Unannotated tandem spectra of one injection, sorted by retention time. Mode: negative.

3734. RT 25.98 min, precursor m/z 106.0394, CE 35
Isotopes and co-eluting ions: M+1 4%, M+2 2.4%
**abundant (>33%)** 106.0395
**less abundant (8-33%)** 65.0130 / 64.0178
**low abundance (<8%)** 72.9169

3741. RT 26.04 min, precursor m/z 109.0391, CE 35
**abundant (>33%)** 83.0486 / 64.2634 / 91.1868 / 58.8879

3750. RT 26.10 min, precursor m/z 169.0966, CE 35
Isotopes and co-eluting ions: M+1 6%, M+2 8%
**abundant (>33%)** 169.0968
**low abundance (<8%)** 125.0953 / 71.0123 / 54.0568

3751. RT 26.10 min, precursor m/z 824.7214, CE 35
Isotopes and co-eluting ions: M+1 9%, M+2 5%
**abundant (>33%)** 612.7957
**less abundant (8-33%)** 506.8275 / 188.9375 / 121.1197 / 151.9299 / 137.8884 / 235.8545 / 81.8912 / 78.9239

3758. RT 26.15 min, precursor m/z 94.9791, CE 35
**abundant (>33%)** 76.9685 / 94.9791

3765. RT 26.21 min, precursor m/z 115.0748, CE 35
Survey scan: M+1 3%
**abundant (>33%)** 115.0747
**less abundant (8-33%)** 71.0123 / 71.0487 / 59.9837
**low abundance (<8%)** 79.9335 / 51.0589

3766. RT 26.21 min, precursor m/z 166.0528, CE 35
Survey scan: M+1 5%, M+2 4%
**abundant (>33%)** 166.0528 / 79.9558
**low abundance (<8%)** 80.9637

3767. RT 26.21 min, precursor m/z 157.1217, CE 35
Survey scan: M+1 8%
**abundant (>33%)** 157.1218
**less abundant (8-33%)** 113.0590
**low abundance (<8%)** 134.9717 / 52.9608 / 130.0396 / 71.9748 / 50.0332

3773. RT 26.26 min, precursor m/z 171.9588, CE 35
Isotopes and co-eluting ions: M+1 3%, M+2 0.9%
**abundant (>33%)** 65.9946 / 91.1870
**less abundant (8-33%)** 91.1820 / 64.7009 / 111.5672 / 146.1318 / 83.3478 / 65.8757

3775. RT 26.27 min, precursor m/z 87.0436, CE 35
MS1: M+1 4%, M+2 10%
**abundant (>33%)** 87.0436
**low abundance (<8%)** 72.9588

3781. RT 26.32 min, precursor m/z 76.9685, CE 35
**abundant (>33%)** 76.9685
**low abundance (<8%)** 59.9658

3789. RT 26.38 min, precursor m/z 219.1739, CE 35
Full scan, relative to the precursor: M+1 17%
**abundant (>33%)** 219.1741
**low abundance (<8%)** 210.9098

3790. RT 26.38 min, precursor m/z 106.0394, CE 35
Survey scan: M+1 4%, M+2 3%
**abundant (>33%)** 106.0394
**less abundant (8-33%)** 65.0129
**low abundance (<8%)** 64.0178 / 63.9236

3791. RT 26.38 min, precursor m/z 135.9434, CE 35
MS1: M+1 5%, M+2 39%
**abundant (>33%)** 109.9404 / 135.9435

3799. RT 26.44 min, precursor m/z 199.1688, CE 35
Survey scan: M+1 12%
**abundant (>33%)** 199.1686
**low abundance (<8%)** 128.9955 / 93.0696 / 79.0914 / 99.0065 / 155.1057

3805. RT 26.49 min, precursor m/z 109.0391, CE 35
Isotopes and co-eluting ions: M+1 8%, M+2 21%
**abundant (>33%)** 76.0554 / 93.3439

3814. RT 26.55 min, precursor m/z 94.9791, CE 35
**abundant (>33%)** 76.9685 / 94.9790

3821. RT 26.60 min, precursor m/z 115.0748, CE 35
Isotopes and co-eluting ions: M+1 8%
**abundant (>33%)** 115.0749
**less abundant (8-33%)** 71.0124 / 71.0486 / 59.9838
**low abundance (<8%)** 111.0445 / 101.0519 / 73.0629

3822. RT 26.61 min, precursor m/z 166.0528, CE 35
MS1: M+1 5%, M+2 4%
**abundant (>33%)** 166.0528 / 79.9558
**low abundance (<8%)** 80.9636

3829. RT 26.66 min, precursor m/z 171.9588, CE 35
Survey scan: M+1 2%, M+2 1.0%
**abundant (>33%)** 65.9944
**less abundant (8-33%)** 65.9916 / 55.9561 / 51.0235

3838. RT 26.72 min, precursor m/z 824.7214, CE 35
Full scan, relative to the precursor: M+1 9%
**abundant (>33%)** 612.7919 / 506.8301
**less abundant (8-33%)** 400.8655 / 718.7513 / 169.9331 / 206.9476 / 188.9373 / 279.8351 / 101.9082 / 88.0414 / 91.9610

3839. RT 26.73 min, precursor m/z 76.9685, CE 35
**abundant (>33%)** 76.9685
**low abundance (<8%)** 59.9657

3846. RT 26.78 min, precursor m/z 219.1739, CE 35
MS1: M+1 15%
**abundant (>33%)** 219.1741
**low abundance (<8%)** 85.5839 / 150.5190 / 67.1954

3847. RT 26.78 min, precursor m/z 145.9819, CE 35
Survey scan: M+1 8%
**abundant (>33%)** 120.1523 / 92.9449 / 61.9868 / 56.9944 / 75.9024

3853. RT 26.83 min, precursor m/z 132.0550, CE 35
**abundant (>33%)** 115.9191
**low abundance (<8%)** 124.1152 / 61.0812 / 51.9444

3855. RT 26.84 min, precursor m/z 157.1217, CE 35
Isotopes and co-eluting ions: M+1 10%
**abundant (>33%)** 157.1219
**less abundant (8-33%)** 113.0593
**low abundance (<8%)** 134.9713

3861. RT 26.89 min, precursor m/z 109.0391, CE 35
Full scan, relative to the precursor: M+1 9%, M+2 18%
**abundant (>33%)** 91.1833 / 71.0968 / 100.9237 / 91.9783 / 86.8476 / 66.4839

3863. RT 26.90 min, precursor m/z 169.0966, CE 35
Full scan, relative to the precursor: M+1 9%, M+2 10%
**abundant (>33%)** 169.0967
**low abundance (<8%)** 71.0124 / 125.0953 / 136.0955

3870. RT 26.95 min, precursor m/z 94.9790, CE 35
**abundant (>33%)** 76.9685 / 94.9790

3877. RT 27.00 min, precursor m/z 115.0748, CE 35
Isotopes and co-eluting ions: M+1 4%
**abundant (>33%)** 115.0748
**less abundant (8-33%)** 71.0121 / 59.9838 / 71.0488
**low abundance (<8%)** 90.0885

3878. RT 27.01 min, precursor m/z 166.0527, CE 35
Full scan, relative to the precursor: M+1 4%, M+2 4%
**abundant (>33%)** 166.0527 / 79.9557
**low abundance (<8%)** 80.9635

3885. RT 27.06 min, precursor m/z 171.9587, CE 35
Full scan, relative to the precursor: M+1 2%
**abundant (>33%)** 65.9947
**less abundant (8-33%)** 151.1010 / 70.9867

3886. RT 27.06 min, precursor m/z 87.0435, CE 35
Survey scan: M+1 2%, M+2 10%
**abundant (>33%)** 87.0435
**low abundance (<8%)** 60.2728 / 56.6784

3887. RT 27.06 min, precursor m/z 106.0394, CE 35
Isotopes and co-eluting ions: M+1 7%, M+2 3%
**abundant (>33%)** 106.0394
**less abundant (8-33%)** 65.0130
**low abundance (<8%)** 64.0178 / 92.5167 / 57.2977 / 50.7970

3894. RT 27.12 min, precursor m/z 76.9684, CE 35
**abundant (>33%)** 76.9685
**low abundance (<8%)** 59.9658

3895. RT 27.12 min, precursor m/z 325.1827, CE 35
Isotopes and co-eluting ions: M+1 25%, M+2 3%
**abundant (>33%)** 325.1824
**low abundance (<8%)** 183.0106 / 117.9099 / 168.8247 / 181.0692 / 227.1756 / 170.0519 / 90.1221

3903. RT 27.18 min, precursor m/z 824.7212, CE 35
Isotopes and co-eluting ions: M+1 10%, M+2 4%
**abundant (>33%)** 612.7936 / 506.8310
**less abundant (8-33%)** 718.7556 / 400.8672 / 425.3861 / 558.2318 / 188.9368 / 490.8810 / 278.0486 / 77.0242

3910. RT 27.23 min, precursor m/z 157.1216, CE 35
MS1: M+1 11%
**abundant (>33%)** 157.1217
**less abundant (8-33%)** 113.0590
**low abundance (<8%)** 144.1077 / 134.9704

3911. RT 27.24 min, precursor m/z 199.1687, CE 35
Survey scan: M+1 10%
**abundant (>33%)** 199.1688
**less abundant (8-33%)** 128.9955
**low abundance (<8%)** 137.0487 / 135.0432 / 76.9029 / 68.9942 / 104.0928

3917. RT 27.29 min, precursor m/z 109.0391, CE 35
**abundant (>33%)** 91.1868 / 69.4356 / 104.9138 / 64.3829 / 57.1130

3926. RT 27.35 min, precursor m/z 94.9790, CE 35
**abundant (>33%)** 76.9685 / 94.9790

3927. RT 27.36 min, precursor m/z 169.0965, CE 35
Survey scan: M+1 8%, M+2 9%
**abundant (>33%)** 169.0967
**low abundance (<8%)** 71.0124 / 125.0961 / 147.9421 / 116.0812 / 132.0513

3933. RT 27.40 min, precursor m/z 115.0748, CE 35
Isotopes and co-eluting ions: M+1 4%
**abundant (>33%)** 115.0748
**less abundant (8-33%)** 71.0122 / 71.0486 / 59.9837
**low abundance (<8%)** 61.9561 / 60.0656

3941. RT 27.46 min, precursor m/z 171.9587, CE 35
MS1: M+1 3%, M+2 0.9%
**abundant (>33%)** 65.9945
**less abundant (8-33%)** 63.0781 / 57.9555 / 62.9082 / 65.0130

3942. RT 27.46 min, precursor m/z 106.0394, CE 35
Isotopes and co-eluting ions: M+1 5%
**abundant (>33%)** 106.0395
**less abundant (8-33%)** 65.0130
**low abundance (<8%)** 64.0177 / 84.9804 / 57.9942

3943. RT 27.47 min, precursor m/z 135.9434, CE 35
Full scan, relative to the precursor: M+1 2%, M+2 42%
**abundant (>33%)** 109.9404 / 135.9435

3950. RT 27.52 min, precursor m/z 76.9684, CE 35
**abundant (>33%)** 76.9685
**low abundance (<8%)** 59.9658

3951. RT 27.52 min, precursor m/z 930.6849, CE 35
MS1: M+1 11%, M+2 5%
**abundant (>33%)** 718.7558 / 314.1399 / 577.6209 / 270.3193 / 759.5272 / 491.4066
**less abundant (8-33%)** 217.1877 / 162.8048 / 85.9075

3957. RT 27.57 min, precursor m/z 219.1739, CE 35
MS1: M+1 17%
**abundant (>33%)** 219.1741
**low abundance (<8%)** 144.8148 / 69.9187 / 62.0788 / 62.0293

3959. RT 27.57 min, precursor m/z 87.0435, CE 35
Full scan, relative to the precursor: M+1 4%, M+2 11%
**abundant (>33%)** 87.0435
**low abundance (<8%)** 65.4012 / 53.2270 / 50.7339 / 54.1866

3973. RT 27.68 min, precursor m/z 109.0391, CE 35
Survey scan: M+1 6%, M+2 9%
**abundant (>33%)** 91.1849 / 84.8646 / 81.6730 / 86.7589 / 54.5877

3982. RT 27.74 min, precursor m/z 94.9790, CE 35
**abundant (>33%)** 76.9685 / 94.9790

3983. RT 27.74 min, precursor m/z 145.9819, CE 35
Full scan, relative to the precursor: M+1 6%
**abundant (>33%)** 81.0443 / 89.0440 / 61.9868

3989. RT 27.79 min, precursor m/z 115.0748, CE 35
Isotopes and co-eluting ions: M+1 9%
**abundant (>33%)** 115.0747
**less abundant (8-33%)** 71.0123 / 59.9837 / 71.0487

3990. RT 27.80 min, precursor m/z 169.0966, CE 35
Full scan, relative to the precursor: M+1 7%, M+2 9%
**abundant (>33%)** 169.0968
**low abundance (<8%)** 71.0124 / 125.0958 / 153.8553 / 59.8899 / 74.9223

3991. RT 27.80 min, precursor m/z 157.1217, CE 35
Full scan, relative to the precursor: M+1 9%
**abundant (>33%)** 157.1218
**less abundant (8-33%)** 113.0592
**low abundance (<8%)** 134.9716 / 135.9545 / 93.8614 / 63.9892 / 50.9048

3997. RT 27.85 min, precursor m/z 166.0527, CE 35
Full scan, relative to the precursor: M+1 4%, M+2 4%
**abundant (>33%)** 166.0527 / 79.9557
**low abundance (<8%)** 80.9635

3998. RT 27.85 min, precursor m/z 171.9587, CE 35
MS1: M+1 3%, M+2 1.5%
**abundant (>33%)** 65.9946
**less abundant (8-33%)** 103.7398 / 58.7953 / 97.7135 / 102.3167 / 111.7666 / 67.5789 / 57.2751 / 66.1607 / 65.5103 / 66.1652

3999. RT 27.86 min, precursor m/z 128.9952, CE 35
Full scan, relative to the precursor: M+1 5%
**abundant (>33%)** 128.9954 / 58.9924 / 68.9942

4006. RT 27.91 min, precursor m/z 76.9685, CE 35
**abundant (>33%)** 76.9685
**low abundance (<8%)** 59.9657

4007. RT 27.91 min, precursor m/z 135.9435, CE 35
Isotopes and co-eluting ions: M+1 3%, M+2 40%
**abundant (>33%)** 109.9404 / 135.9434

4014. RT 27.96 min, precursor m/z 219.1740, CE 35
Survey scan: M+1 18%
**abundant (>33%)** 219.1740
**low abundance (<8%)** 182.0719 / 175.0609

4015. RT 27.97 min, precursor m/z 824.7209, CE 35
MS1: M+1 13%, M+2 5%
**abundant (>33%)** 612.7913
**less abundant (8-33%)** 506.8288 / 400.8649 / 718.7487 / 188.9386 / 239.3022

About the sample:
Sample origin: Mus musculus
MS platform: Thermo Q Exactive Orbitrap
Genotype: Akita (diabetic dam)
Material: placenta
Method: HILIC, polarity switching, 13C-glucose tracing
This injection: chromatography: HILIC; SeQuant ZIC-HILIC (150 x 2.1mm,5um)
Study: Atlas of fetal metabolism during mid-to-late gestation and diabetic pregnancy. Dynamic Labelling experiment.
